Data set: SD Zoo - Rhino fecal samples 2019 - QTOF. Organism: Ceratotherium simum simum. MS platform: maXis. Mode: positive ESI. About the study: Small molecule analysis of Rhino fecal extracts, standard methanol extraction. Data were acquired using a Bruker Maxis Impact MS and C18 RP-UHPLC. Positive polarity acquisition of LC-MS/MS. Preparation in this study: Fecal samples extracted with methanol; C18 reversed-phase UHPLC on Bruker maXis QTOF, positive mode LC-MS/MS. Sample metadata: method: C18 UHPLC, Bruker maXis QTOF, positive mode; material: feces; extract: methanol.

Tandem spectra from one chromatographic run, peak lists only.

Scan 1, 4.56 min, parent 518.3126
'97.0658','65'
'101.0620','74'
'123.0428','53'
'131.0845','62'
'147.0488','48'
'149.1320','48'
'169.0911','49'
'179.0669','73'
'188.0693','73'
'217.1076','47'
'223.0956','60'
'243.1982','46'
'259.2039','57'
'293.0789','45'
'318.1798','53'
'357.1594','52'
'361.1404','74'
'382.2486','52'
'385.1738','46'
'400.2426','68'
'401.2486','57'
'411.4594','48'
'418.2631','68'
'515.4092','115'
'516.4159','61'
'518.3108','1000'

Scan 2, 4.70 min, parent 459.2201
'99.0816','509'
'119.0877','350'
'121.1032','491'
'123.0425','618'
'123.1167','345'
'137.0605','595'
'138.0594','427'
'149.0958','359'
'174.0919','1000'
'179.1021','350'
'183.0658','450'
'195.1010','504'
'205.1253','473'
'231.1425','382'
'255.1190','373'
'269.1376','446'
'284.2172','354'

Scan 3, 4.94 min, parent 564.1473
'84.0817','37'
'115.0783','35'
'125.0960','42'
'135.0797','46'
'166.0990','39'
'175.0801','40'
'178.1201','41'
'191.0704','37'
'197.0765','63'
'211.0981','56'
'223.0974','34'
'235.1358','32'
'279.1565','38'
'287.1250','33'
'293.1036','38'
'309.1311','47'
'311.0734','49'
'363.1739','35'
'503.1392','59'
'505.1335','500'
'506.1320','120'
'507.1384','55'
'521.1284','50'
'562.1658','114'
'562.3605','58'
'564.1477','1000'

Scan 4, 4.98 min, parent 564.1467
'97.0684','39'
'133.0894','40'
'147.1151','55'
'159.1160','38'
'195.1003','50'
'249.1081','59'
'256.1278','46'
'261.1466','48'
'295.1470','39'
'503.1327','39'
'505.1340','681'
'506.1338','194'
'520.1212','129'
'561.3506','50'
'562.1540','103'
'562.3784','133'
'564.1469','1000'

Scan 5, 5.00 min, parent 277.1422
'91.0571','79'
'107.0904','60'
'110.0364','54'
'124.9908','59'
'171.0440','75'
'173.0534','58'
'201.0476','1000'
'219.0590','424'
'220.0619','69'
'277.1445','99'

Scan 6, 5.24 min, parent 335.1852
'121.0646','65'
'123.0818','113'
'135.1198','79'
'137.0609','77'
'149.1392','55'
'175.0264','94'
'277.1395','67'
'279.1204','56'
'333.1622','52'
'335.1843','1000'

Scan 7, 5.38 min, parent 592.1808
'123.0424','113'
'139.0763','31'
'157.0153','20'
'157.0915','19'
'179.1076','28'
'181.0861','36'
'193.0510','19'
'197.0757','20'
'211.0993','28'
'237.1101','27'
'239.1265','21'
'251.1297','23'
'255.1272','19'
'265.1062','22'
'271.1163','24'
'279.1186','19'
'311.1455','23'
'329.1669','21'
'384.1843','23'
'518.1530','22'
'531.1514','56'
'532.1735','35'
'533.1671','187'
'534.1744','93'
'535.1975','21'
'548.1583','19'
'577.1559','39'
'578.1685','38'
'589.4126','19'
'590.1669','165'
'592.1812','1000'

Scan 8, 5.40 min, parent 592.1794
'99.0450','34'
'123.0420','80'
'123.0795','42'
'137.0577','82'
'139.0066','29'
'177.0549','24'
'179.0704','40'
'180.0753','26'
'181.0821','24'
'183.0601','25'
'193.0885','25'
'197.0790','64'
'211.0916','31'
'237.1124','49'
'241.0677','24'
'251.1308','23'
'255.1226','38'
'277.1849','30'
'283.1171','23'
'295.0810','25'
'295.1218','26'
'299.1314','23'
'307.1125','23'
'311.1510','39'
'337.1317','24'
'399.1927','26'
'474.1506','30'
'531.1675','56'
'533.1674','291'
'534.1702','123'
'535.1759','29'
'548.1351','32'
'549.1779','35'
'589.3189','32'
'590.1652','169'
'592.1779','1000'

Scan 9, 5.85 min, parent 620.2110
'125.9911','32'
'204.9763','30'
'245.9410','38'
'269.9399','63'
'287.9515','38'
'289.9437','58'
'290.0100','29'
'290.9275','38'
'291.9415','27'
'311.9514','25'
'329.9638','43'
'331.9550','103'
'333.9504','33'
'351.9622','89'
'353.9617','25'
'393.9752','186'
'395.9668','40'
'411.9845','27'
'413.9796','99'
'415.9740','137'
'455.9914','160'
'457.9856','57'
'475.9974','240'
'477.9921','357'
'478.9846','33'
'494.0123','31'
'540.0093','961'
'541.0145','84'
'558.0193','323'
'559.0188','36'
'561.1992','213'
'562.2040','74'
'602.0295','39'
'605.1863','38'
'618.2124','84'
'620.2122','1000'

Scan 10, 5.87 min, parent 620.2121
'269.9386','45'
'274.9340','38'
'287.9508','37'
'288.9310','30'
'289.9466','55'
'290.9328','43'
'291.9410','45'
'292.9234','32'
'311.9507','32'
'329.9636','49'
'331.9569','102'
'333.9504','31'
'349.9651','29'
'351.9629','74'
'353.9579','56'
'373.9651','39'
'393.9737','225'
'395.9687','37'
'413.9786','130'
'415.9769','164'
'455.9900','169'
'457.9874','85'
'475.9992','207'
'477.0008','32'
'477.9926','385'
'478.9938','30'
'540.0103','1000'
'541.0127','104'
'558.0206','311'
'559.0273','31'
'561.1991','211'
'562.2001','62'
'576.1899','34'
'605.1923','37'
'618.1976','67'
'620.2117','705'

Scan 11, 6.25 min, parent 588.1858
'95.0869','30'
'121.0639','53'
'123.0436','48'
'137.0600','30'
'137.0966','30'
'138.0622','35'
'181.0844','61'
'195.1021','53'
'197.0826','52'
'211.0969','37'
'237.1454','29'
'239.1281','37'
'253.1367','29'
'267.1200','31'
'279.1493','28'
'295.1524','37'
'303.1739','75'
'311.1499','45'
'323.1551','30'
'325.1650','53'
'329.1555','47'
'353.1628','32'
'439.1907','32'
'515.1577','40'
'529.1754','168'
'530.1784','47'
'533.1669','50'
'534.1681','35'
'553.2498','35'
'571.2628','42'
'573.1573','41'
'585.2726','32'
'585.3829','35'
'586.1842','84'
'586.2733','30'
'588.1866','1000'

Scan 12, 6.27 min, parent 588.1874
'109.1047','31'
'113.0632','38'
'123.0429','45'
'123.0821','37'
'137.0587','41'
'164.0810','38'
'181.0834','46'
'193.0828','31'
'195.0974','34'
'197.0807','51'
'209.0806','103'
'237.1131','52'
'243.1494','44'
'245.1612','31'
'251.1300','42'
'253.1046','41'
'255.1200','48'
'267.1200','31'
'271.1444','100'
'283.1184','31'
'287.1049','31'
'303.1749','119'
'304.1792','46'
'397.2176','33'
'472.1402','43'
'529.1732','245'
'530.1734','141'
'533.1698','73'
'558.0252','54'
'571.2639','67'
'572.2673','30'
'573.1627','84'
'585.2784','96'
'586.0609','36'
'586.1880','104'
'588.1864','1000'

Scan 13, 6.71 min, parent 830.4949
'120.0801','45'
'123.0438','35'
'123.0828','19'
'137.0560','18'
'147.0833','13'
'177.0918','13'
'183.0640','21'
'184.1362','14'
'197.0823','18'
'209.0772','16'
'211.0963','12'
'223.0977','23'
'235.1344','24'
'237.1082','14'
'243.1324','16'
'247.1517','28'
'253.0907','14'
'261.1644','13'
'291.2326','17'
'293.1405','14'
'317.1915','47'
'331.2060','50'
'342.2076','21'
'409.1902','14'
'411.2210','27'
'430.2732','53'
'440.2384','15'
'443.2278','12'
'491.2520','13'
'543.3536','23'
'645.3585','42'
'757.5264','59'
'758.4455','31'
'758.5174','30'
'759.4429','19'
'830.4962','1000'

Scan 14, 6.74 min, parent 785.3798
'89.0607','27'
'123.0812','20'
'137.0587','27'
'163.0757','24'
'181.0865','18'
'183.0672','20'
'193.0868','22'
'196.0735','19'
'197.0822','29'
'221.0857','17'
'223.0944','41'
'237.1122','21'
'251.0929','17'
'253.1105','19'
'255.1319','22'
'267.1243','22'
'291.2350','37'
'309.1741','19'
'341.1605','27'
'349.2074','20'
'369.2094','20'
'381.1976','24'
'397.1869','21'
'411.1999','27'
'411.2272','23'
'425.1890','20'
'439.2355','21'
'685.4600','18'
'783.3886','20'
'785.3815','1000'

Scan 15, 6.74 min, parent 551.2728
'105.0714','17'
'107.0871','16'
'121.0652','15'
'123.0435','20'
'124.1149','17'
'131.0724','14'
'137.0584','17'
'142.1243','30'
'160.1329','24'
'161.1386','20'
'169.0906','18'
'195.1017','17'
'209.0779','17'
'221.1226','17'
'237.1139','20'
'249.1100','18'
'251.0925','25'
'251.1263','18'
'253.1094','22'
'267.1212','20'
'323.1510','19'
'349.2060','21'
'479.2351','17'
'479.2786','23'
'480.2537','17'
'492.2548','42'
'493.2642','24'
'509.2339','23'
'519.4550','15'
'521.2574','53'
'523.2371','19'
'523.2701','22'
'535.2401','15'
'536.4797','17'
'549.3830','29'
'551.2682','1000'

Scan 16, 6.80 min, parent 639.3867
'89.0610','53'
'123.0804','43'
'133.0886','136'
'134.0936','25'
'135.0832','30'
'137.0601','33'
'147.0829','41'
'166.0936','55'
'177.1166','39'
'181.0874','38'
'197.0829','28'
'209.0806','28'
'210.1215','31'
'237.1149','34'
'247.2107','28'
'291.2334','26'
'295.1558','30'
'323.1456','51'
'363.1795','43'
'407.2083','90'
'451.2357','73'
'495.2563','61'
'595.3541','93'
'595.8582','60'
'596.3615','70'
'596.8610','32'
'610.0394','62'
'610.3690','32'
'610.7007','39'
'637.3867','67'
'637.7080','27'
'639.3825','1000'

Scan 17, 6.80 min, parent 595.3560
'85.1030','42'
'89.0623','122'
'119.0887','39'
'121.0639','72'
'123.0419','44'
'133.0878','136'
'135.1178','49'
'144.0782','52'
'155.1010','52'
'165.0921','67'
'166.0916','46'
'177.1136','60'
'181.0881','54'
'195.1010','58'
'209.0790','46'
'209.1168','40'
'247.2091','92'
'291.2367','41'
'351.1773','59'
'388.2040','47'
'407.2100','70'
'451.2321','99'
'495.2546','60'
'539.2728','47'
'551.8416','117'
'566.0024','108'
'566.3405','53'
'566.6674','53'
'567.2668','41'
'593.3495','125'
'593.6804','107'
'595.3522','1000'

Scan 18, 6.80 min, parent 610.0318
'71.0877','42'
'89.0617','146'
'121.0656','72'
'123.0428','84'
'124.0829','95'
'133.0892','108'
'137.0568','73'
'144.0795','73'
'147.0844','40'
'165.0926','42'
'177.1148','143'
'181.0867','77'
'188.1049','56'
'247.2072','75'
'253.1498','42'
'291.2361','43'
'293.1343','55'
'329.1541','41'
'363.1700','49'
'407.2089','84'
'408.2179','68'
'451.2377','79'
'495.2592','65'
'573.3650','53'
'573.8491','46'
'580.6793','72'
'581.0165','59'
'608.0312','97'
'608.3642','92'
'610.0296','1000'

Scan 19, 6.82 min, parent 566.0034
'85.1002','45'
'89.0614','106'
'102.0689','54'
'121.0671','83'
'133.0879','167'
'147.0820','49'
'161.0998','44'
'166.0928','56'
'177.1141','83'
'223.0964','43'
'291.2355','48'
'363.1841','43'
'407.2071','95'
'451.2348','94'
'493.2692','42'
'495.2607','64'
'522.2322','50'
'523.2424','43'
'536.6514','79'
'539.2732','73'
'541.2874','42'
'549.2609','60'
'551.2738','69'
'563.9980','117'
'564.3260','156'
'566.0031','1000'

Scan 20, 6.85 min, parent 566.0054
'85.1038','40'
'89.0615','71'
'121.0667','115'
'123.0438','90'
'133.0877','170'
'135.0811','47'
'137.0586','40'
'144.0797','82'
'165.0925','67'
'166.0943','48'
'177.1141','67'
'209.0821','43'
'247.2079','99'
'277.0996','47'
'407.2074','107'
'451.2330','80'
'495.2574','95'
'496.2597','50'
'521.2656','58'
'536.9985','50'
'537.2548','69'
'539.2717','60'
'563.9933','119'
'564.3286','143'
'566.0018','1000'

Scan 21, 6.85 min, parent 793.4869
'85.1041','9'
'87.0471','9'
'89.0606','34'
'102.0695','9'
'117.0929','10'
'121.0661','18'
'123.0419','8'
'133.0873','46'
'144.0799','8'
'146.0987','9'
'147.0829','8'
'155.1021','12'
'165.0920','15'
'166.0920','14'
'177.1143','55'
'188.1051','19'
'197.0801','9'
'209.0810','8'
'247.2072','33'
'248.2160','9'
'291.2361','40'
'292.2342','14'
'311.2064','7'
'363.1830','9'
'407.2049','11'
'451.2354','19'
'551.2966','8'
'727.4358','10'
'727.9431','8'
'749.4500','24'
'749.9582','30'
'750.4398','7'
'790.4738','13'
'790.9819','15'
'791.4719','19'
'793.4813','1000'

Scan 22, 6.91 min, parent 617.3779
'89.0620','40'
'121.0670','23'
'123.0443','16'
'124.0826','22'
'125.9929','16'
'133.0875','46'
'146.0932','13'
'165.0916','17'
'167.1083','15'
'177.1147','23'
'181.0841','12'
'247.2099','39'
'291.2387','13'
'331.9583','34'
'333.9585','13'
'351.9629','13'
'363.2152','14'
'373.9692','19'
'391.9802','12'
'393.9757','51'
'395.9689','13'
'413.9815','43'
'415.9778','30'
'451.2408','14'
'455.9921','57'
'457.9901','14'
'475.9982','62'
'477.9961','86'
'540.0123','220'
'558.0221','76'
'574.3203','13'
'614.3666','19'
'614.8658','13'
'615.2913','21'
'615.3621','14'
'617.3755','1000'

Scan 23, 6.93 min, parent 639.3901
'89.0623','20'
'121.0650','17'
'133.0866','16'
'134.0907','7'
'137.0581','12'
'144.0798','11'
'146.0924','7'
'147.0799','7'
'165.0931','12'
'177.1144','21'
'181.0872','8'
'195.1022','8'
'197.0792','14'
'209.0802','8'
'223.1000','8'
'247.2068','23'
'248.2160','7'
'255.1201','10'
'291.2373','11'
'293.1714','10'
'295.1501','11'
'323.1455','7'
'329.1629','10'
'363.1794','11'
'363.2222','9'
'407.2117','8'
'451.2361','7'
'495.2569','9'
'581.3381','10'
'595.3555','9'
'596.3370','7'
'620.2565','17'
'636.3899','14'
'636.8835','12'
'637.4412','10'
'639.3903','1000'

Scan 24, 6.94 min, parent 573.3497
'89.0596','29'
'91.0549','21'
'109.1021','26'
'111.0822','17'
'121.0659','36'
'123.0434','57'
'133.0884','81'
'135.0808','22'
'137.0603','21'
'147.0806','39'
'165.0917','41'
'166.0945','20'
'177.1107','22'
'179.1073','32'
'181.0854','39'
'195.1013','30'
'197.0795','30'
'209.0795','30'
'225.0827','18'
'237.1128','34'
'247.2090','55'
'251.1242','20'
'253.1051','19'
'253.1454','24'
'291.2342','51'
'309.1694','16'
'329.1641','29'
'369.1483','17'
'369.1896','16'
'451.2308','24'
'529.3189','18'
'530.2931','31'
'570.2756','39'
'570.8357','28'
'571.2811','21'
'573.3472','1000'

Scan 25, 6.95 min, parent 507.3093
'95.0854','348'
'104.1078','719'
'121.0651','775'
'121.1045','419'
'123.0426','423'
'123.0843','479'
'125.0014','828'
'133.0883','446'
'137.1352','374'
'139.0760','352'
'153.0940','401'
'155.0714','490'
'171.0662','528'
'181.0841','416'
'184.0745','775'
'185.0833','344'
'193.0888','303'
'197.0796','378'
'209.0768','401'
'237.1072','322'
'240.1022','318'
'251.0839','303'
'287.1423','311'
'291.1635','341'
'293.1369','434'
'323.1445','389'
'339.2923','783'
'408.2158','371'
'463.2668','333'
'495.2569','506'
'504.2976','401'
'505.2981','1000'
'505.3539','622'

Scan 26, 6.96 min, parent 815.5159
'89.0632','7'
'113.0564','7'
'121.1063','6'
'123.0428','24'
'137.0574','12'
'139.0743','11'
'153.0920','6'
'164.0788','6'
'181.0850','14'
'191.0713','7'
'195.1013','8'
'197.0788','16'
'209.0786','10'
'211.0962','8'
'237.1116','11'
'238.1147','8'
'248.2148','6'
'253.1085','12'
'253.1380','8'
'255.1211','6'
'263.1691','7'
'295.1542','8'
'329.1622','7'
'363.2233','8'
'365.1549','6'
'385.1809','7'
'393.1848','6'
'395.1803','6'
'403.1977','6'
'495.2475','8'
'727.4312','8'
'771.4650','7'
'771.9754','7'
'812.5887','8'
'813.4738','10'
'815.5168','1000'

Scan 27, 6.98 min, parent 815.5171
'123.0427','8'
'133.0898','15'
'137.0550','11'
'139.0769','7'
'166.0928','7'
'177.0942','6'
'181.0884','8'
'189.1064','5'
'193.0876','5'
'195.1008','7'
'197.0761','10'
'209.0792','6'
'237.1125','9'
'247.2076','11'
'249.1082','5'
'253.1016','6'
'255.1246','9'
'267.1207','6'
'271.1179','8'
'281.1377','5'
'323.1526','7'
'327.1371','5'
'341.1591','9'
'345.2444','5'
'383.1664','6'
'421.2259','5'
'423.2230','8'
'429.2021','5'
'439.2372','8'
'455.2284','6'
'515.3672','6'
'812.4852','7'
'813.3782','6'
'813.4207','7'
'815.5174','1000'

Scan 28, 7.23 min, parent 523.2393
'103.0571','70'
'104.1068','65'
'107.0852','36'
'109.1025','30'
'121.1015','33'
'123.0828','34'
'131.0465','58'
'131.1236','30'
'165.0545','33'
'177.0597','66'
'181.0868','50'
'184.0745','604'
'197.0817','33'
'209.0798','47'
'235.1344','29'
'237.1123','41'
'279.1226','34'
'295.1455','34'
'341.3087','64'
'394.2220','60'
'395.2196','37'
'422.2250','29'
'435.2340','31'
'449.2435','49'
'450.2121','214'
'451.2106','102'
'463.2184','49'
'464.2198','50'
'495.2427','81'
'505.2208','49'
'506.2317','36'
'506.3636','48'
'508.2246','37'
'521.2468','44'
'521.3466','1000'
'523.2381','718'

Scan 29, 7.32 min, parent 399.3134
'81.0715','86'
'93.0702','69'
'95.0869','106'
'97.0653','48'
'107.0892','83'
'109.1050','52'
'119.0858','62'
'121.1034','138'
'123.0443','75'
'123.1171','41'
'125.0980','52'
'131.0862','60'
'133.1039','51'
'135.1189','83'
'145.1010','87'
'147.1183','98'
'149.1346','108'
'161.1348','143'
'163.1475','45'
'173.1350','53'
'175.1485','69'
'179.0692','80'
'187.1501','42'
'189.1637','48'
'201.1675','56'
'203.1854','47'
'215.1801','86'
'219.1750','61'
'255.1244','62'
'255.2142','62'
'283.2452','45'
'310.3092','62'
'367.3416','48'
'383.3369','53'
'385.3418','89'
'399.3093','1000'

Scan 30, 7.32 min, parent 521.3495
'99.0464','31'
'105.1101','25'
'121.0668','41'
'121.1037','27'
'122.0692','23'
'123.0425','52'
'123.0819','27'
'123.1195','27'
'133.1060','24'
'181.0836','59'
'184.0780','51'
'187.1475','23'
'195.1012','24'
'205.1260','24'
'209.0838','32'
'223.0953','24'
'237.1108','28'
'275.1201','24'
'293.1447','35'
'293.1715','32'
'305.1372','24'
'349.1555','32'
'351.1700','22'
'421.2224','26'
'450.2125','76'
'459.3527','25'
'505.2272','33'
'519.3461','71'
'521.3493','1000'

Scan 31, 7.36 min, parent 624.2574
'393.9742','26'
'415.9768','20'
'455.9922','28'
'475.9968','27'
'477.9921','49'
'540.0101','139'
'545.2224','61'
'546.2268','21'
'558.0192','43'
'573.2198','32'
'605.2449','60'
'606.2476','20'
'622.0333','1000'
'624.2574','27'

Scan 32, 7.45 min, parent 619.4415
'125.9921','45'
'181.1222','28'
'269.9381','60'
'274.9353','33'
'287.9500','46'
'289.9450','61'
'290.9310','41'
'292.9266','29'
'309.9553','36'
'311.9479','27'
'329.9596','36'
'331.9569','105'
'333.9492','34'
'349.9649','29'
'351.9635','61'
'353.9616','57'
'373.9703','48'
'393.9768','156'
'411.9897','33'
'413.9798','139'
'414.9724','28'
'415.9753','99'
'416.9601','36'
'455.9930','162'
'457.9927','64'
'475.9960','211'
'477.9920','370'
'520.0056','29'
'540.0093','1000'
'541.0128','103'
'545.2222','38'
'558.0206','327'
'559.0277','29'
'573.2186','40'
'605.2381','42'
'619.4438','959'

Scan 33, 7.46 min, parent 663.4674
'121.1005','22'
'123.0429','50'
'137.0607','33'
'139.0738','21'
'165.0540','25'
'177.0887','26'
'181.0853','46'
'193.0883','19'
'197.0793','48'
'209.0793','24'
'211.0989','40'
'223.0974','22'
'237.1114','31'
'239.0899','24'
'251.1644','21'
'255.1263','35'
'265.1027','18'
'295.1254','21'
'307.1544','22'
'311.1482','18'
'321.1292','19'
'329.1599','38'
'341.1594','27'
'343.1706','24'
'359.1669','25'
'361.1620','18'
'363.2968','18'
'375.2112','21'
'385.1844','20'
'389.2411','22'
'395.1824','19'
'537.2677','20'
'660.4025','19'
'661.3452','30'
'661.4277','26'
'663.4709','1000'

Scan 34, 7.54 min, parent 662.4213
'123.0429','42'
'137.0596','30'
'150.0584','25'
'195.1004','28'
'197.0805','20'
'211.1001','26'
'222.1130','46'
'237.1133','20'
'251.1648','26'
'255.1204','23'
'263.1396','27'
'277.1550','39'
'279.1291','18'
'283.1191','18'
'335.1992','41'
'341.1590','17'
'349.2126','30'
'363.1851','17'
'377.2028','21'
'449.2726','20'
'462.2638','111'
'463.2649','35'
'476.2779','151'
'477.2786','69'
'534.3224','56'
'543.3555','18'
'548.3352','49'
'589.3615','415'
'590.3681','159'
'591.3691','45'
'633.4283','24'
'641.4116','20'
'659.3302','20'
'659.4311','186'
'660.4359','92'
'662.4224','1000'

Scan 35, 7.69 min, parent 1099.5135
'549.2541','431'
'550.2563','145'
'551.2693','1000'
'552.2724','379'
'553.2516','241'
'554.2512','67'

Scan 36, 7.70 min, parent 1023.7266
'195.1048','29'
'197.0786','56'
'246.1837','42'
'282.2464','27'
'283.1190','33'
'327.2051','78'
'367.2984','518'
'368.3025','193'
'369.3007','38'
'412.2595','29'
'424.3600','28'
'452.3521','1000'
'453.3571','263'
'454.3585','57'
'459.2286','28'
'459.2880','124'
'460.3145','28'
'549.2549','163'
'550.2548','85'
'551.2695','79'
'552.2753','29'
'553.2733','40'
'565.4339','598'
'566.4354','219'
'567.4440','48'
'693.4904','83'
'778.5506','485'
'779.5510','239'
'780.5535','62'
'891.6336','82'
'892.6433','71'
'893.6376','32'
'1005.7154','58'
'1006.7231','34'
'1007.6932','27'
'1023.7402','34'

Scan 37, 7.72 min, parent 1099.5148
'549.2538','553'
'550.2581','221'
'551.2688','1000'
'552.2729','397'
'553.2509','287'
'554.2516','72'

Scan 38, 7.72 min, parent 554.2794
'383.3346','33'
'422.2491','37'
'423.2553','20'
'454.2404','26'
'463.2151','25'
'463.2527','20'
'478.2400','163'
'479.2438','75'
'481.2632','62'
'492.2577','21'
'495.2750','38'
'509.2591','98'
'510.2626','30'
'523.2711','163'
'524.2731','68'
'525.2556','100'
'526.2577','32'
'533.2569','34'
'535.2719','39'
'536.2579','23'
'551.2681','1000'
'552.2714','645'

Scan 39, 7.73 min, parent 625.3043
'331.9564','20'
'393.9736','36'
'413.9818','26'
'415.9743','23'
'455.9905','35'
'475.9984','32'
'477.9949','58'
'540.0098','136'
'541.0136','24'
'552.2762','57'
'553.2823','23'
'558.0197','41'
'565.2834','28'
'622.0327','1000'
'623.0360','226'
'625.3057','165'

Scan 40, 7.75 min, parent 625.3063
'331.9560','24'
'393.9740','33'
'455.9917','28'
'475.9985','29'
'477.9951','47'
'540.0098','126'
'552.2760','77'
'558.0206','44'
'565.2842','56'
'566.2883','24'
'581.2816','20'
'622.0326','1000'
'623.0353','240'
'625.3041','205'
